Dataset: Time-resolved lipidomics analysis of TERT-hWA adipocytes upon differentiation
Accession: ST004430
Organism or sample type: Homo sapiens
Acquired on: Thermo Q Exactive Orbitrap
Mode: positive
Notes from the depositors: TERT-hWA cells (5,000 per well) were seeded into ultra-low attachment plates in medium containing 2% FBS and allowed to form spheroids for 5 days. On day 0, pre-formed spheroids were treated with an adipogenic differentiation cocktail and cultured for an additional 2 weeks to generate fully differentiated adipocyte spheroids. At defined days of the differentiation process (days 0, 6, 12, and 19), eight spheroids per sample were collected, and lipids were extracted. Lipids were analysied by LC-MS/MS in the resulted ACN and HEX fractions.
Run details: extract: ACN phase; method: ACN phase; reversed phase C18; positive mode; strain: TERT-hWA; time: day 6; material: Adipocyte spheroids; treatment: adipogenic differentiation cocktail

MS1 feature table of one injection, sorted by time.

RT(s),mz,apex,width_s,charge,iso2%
156,336.2384,2.1e4,67,-,-
156,538.8002,2.1e4,19,-,-
156,432.8380,2.0e4,30,-,-
159,385.1786,4.9e4,19,-,-
159,366.3219,4.4e4,16,-,-
159,310.8512,3.8e4,140,-,-
159,790.5894,2.8e4,51,-,-
159,306.2645,2.3e4,24,-,-
159,537.1673,2.2e4,51,-,-
162,496.3852,1.3e5,11,1,-
162,380.2799,8.9e4,13,-,-
162,356.9098,7.2e4,295,-,-
162,424.8975,6.5e4,319,-,-
162,375.2511,5.0e4,11,-,-
162,352.2485,4.5e4,13,-,-
162,436.7977,2.8e4,94,-,-
164,354.3007,1.5e5,13,-,-
164,331.2244,1.4e5,13,-,-
164,326.2692,1.4e5,13,-,-
164,285.2427,2.9e4,59,-,-
164,550.8442,2.4e4,94,-,-
167,452.3584,1.4e5,13,-,-
167,517.3895,8.5e4,8,-,-
167,415.1865,6.6e4,554,-,-
167,298.3471,5.6e4,78,-,-
167,356.3527,5.0e4,228,-,-
167,272.9448,2.2e4,46,-,-
167,276.2618,2.1e4,19,-,-
170,561.4155,1.6e5,8,-,-
170,532.3524,1.4e5,8,-,-
170,488.3258,1.2e5,8,-,-
170,452.3377,1.1e5,142,1,-
170,664.4311,8.6e4,10,-,-
170,515.3845,6.1e4,13,-,-
170,516.3894,4.3e4,16,-,-
170,420.8117,2.2e4,21,-,-
170,430.3899,2.0e4,24,-,-
170,618.8324,1.9e4,13,-,-
172,508.3417,5.3e4,16,-,-
172,472.3644,3.0e4,16,-,-
172,276.1809,2.4e4,46,-,-
175,408.3325,1.6e5,13,-,-
175,440.8698,8.0e4,292,-,-
175,418.3533,4.8e4,13,-,-
175,385.1541,3.8e4,75,-,-
175,436.3640,3.7e4,27,-,-
175,395.2773,3.6e4,11,-,-
175,428.3377,3.3e4,16,-,-
175,546.3571,2.3e4,24,-,-
178,378.3006,4.7e4,24,-,-
178,380.1989,4.0e4,174,-,-
178,315.2321,3.9e4,11,-,-
178,619.4452,3.2e4,16,-,-
178,252.0504,2.5e4,19,-,-
178,364.1758,2.4e4,19,-,-
178,368.8100,2.4e4,115,-,-
178,554.7859,2.3e4,48,-,-
180,648.4243,4.1e4,27,-,-
180,400.3428,2.9e4,11,-,-
180,384.3112,2.6e4,16,-,-
180,266.1965,1.9e4,21,-,-
183,421.3407,9.3e4,11,1,-
183,702.5371,6.6e4,67,1,-
183,374.8395,4.7e4,255,-,-
183,326.2543,2.0e4,46,-,-
186,392.3375,5.9e4,16,-,-
186,390.2492,2.5e4,110,-,-
186,538.8001,2.3e4,32,-,-
186,330.1701,1.9e4,22,-,-
188,418.2592,1.1e5,11,-,-
188,508.8575,5.6e4,300,-,-
188,400.1680,3.5e4,22,-,-
188,398.3634,2.9e4,19,-,-
188,287.1546,2.9e4,72,-,-
188,430.2654,2.5e4,54,-,-
188,260.1496,2.3e4,38,-,-
188,267.1207,2.3e4,32,-,-
188,536.8031,2.1e4,24,-,-
188,504.7844,2.0e4,16,-,-
191,401.2325,5.4e4,16,-,-
191,644.8324,2.8e4,54,-,-
191,770.0131,2.8e4,11,-,-
191,514.8145,2.3e4,59,-,-
191,269.1749,2.3e4,48,-,-
191,626.8454,2.0e4,19,-,-
191,573.8494,2.0e4,11,-,-
194,376.1908,7.0e4,13,-,-
194,360.3627,6.2e4,13,-,-
194,725.4850,4.3e4,13,2,-
194,747.4981,3.5e4,19,-,-
194,366.2641,2.7e4,43,-,-
194,363.9303,2.5e4,54,-,-
196,304.8947,1.3e5,273,-,-
196,329.2452,1.1e5,11,-,-
196,376.3188,9.1e4,13,-,-
196,320.2797,9.0e4,13,-,-
196,399.3947,8.5e4,13,-,-
196,348.3110,5.8e4,27,-,-
196,566.8145,3.2e4,185,-,-
196,392.2654,2.5e4,35,-,-
